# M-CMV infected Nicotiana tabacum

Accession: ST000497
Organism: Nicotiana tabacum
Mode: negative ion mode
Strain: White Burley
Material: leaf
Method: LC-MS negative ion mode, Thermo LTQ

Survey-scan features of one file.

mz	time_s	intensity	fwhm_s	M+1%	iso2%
373.0	368	1.5e5	2	21	4
329.1	368	8.0e4	2	20	-
135.0	368	1.8e4	3	-	-
423.6	368	6.5e3	9	35	-
173.0	368	2.8e4	49	-	-
697.6	368	5.7e3	5	36	-
832.7	369	2.1e4	45	-	-
776.9	369	8.1e3	5	-	-
693.6	369	1.9e5	4	40	14
311.5	369	3.2e4	2	22	6
671.6	369	1.9e4	6	52	20
106.3	370	8.4e3	5	-	-
741.6	370	1.1e5	4	46	25
874.7	370	1.7e4	35	-	-
719.7	371	4.3e4	7	44	-
835.7	371	7.5e3	7	-	-
887.2	371	1.4e4	11	-	-
280.4	371	7.9e3	2	-	-
861.7	372	8.8e3	3	-	-
381.6	372	8.2e3	4	33	-
661.7	373	1.4e4	3	-	-
327.5	373	1.3e4	4	-	-
889.3	373	8.3e3	3	74	-
711.6	373	6.0e3	6	-	-
731.8	373	5.9e3	3	-	-
390.5	373	1.7e4	2	-	-
389.9	373	6.7e3	3	-	-
372.9	374	1.8e6	2	12	2
329.1	374	9.1e5	2	19	-
255.3	374	5.4e5	2	18	2
659.1	374	1.7e5	2	41	-
135.0	374	1.3e5	2	7	-
90.9	374	1.2e5	2	11	-
371.9	374	1.0e5	4	-	-
404.5	374	4.4e4	3	-	-
370.9	374	2.7e4	4	-	-
873.1	374	9.7e3	3	-	-
391.0	374	9.2e3	4	-	-
643.2	374	7.8e3	2	-	-
774.7	374	7.5e3	3	-	-
898.9	374	6.4e3	4	-	-
815.7	374	6.9e5	3	49	23
888.3	374	9.9e3	10	-	-
406.5	374	8.5e3	4	-	-
675.4	374	7.6e3	2	-	-
167.1	374	7.5e3	4	-	-
836.8	374	5.7e3	6	-	-
699.6	374	1.1e4	3	42	-
159.0	375	1.3e4	32	-	-
793.7	375	1.0e4	5	49	22
837.5	375	5.9e3	3	-	-
106.3	375	7.9e3	2	-	-
461.5	375	7.4e3	4	-	-
861.3	375	6.3e3	2	-	-
144.9	377	4.4e4	11	-	-
228.8	378	7.3e3	7	-	-
137.0	382	6.9e3	54	-	-
161.0	382	1.5e4	57	-	-
146.0	382	5.6e3	24	-	-
122.2	387	7.7e3	31	-	-
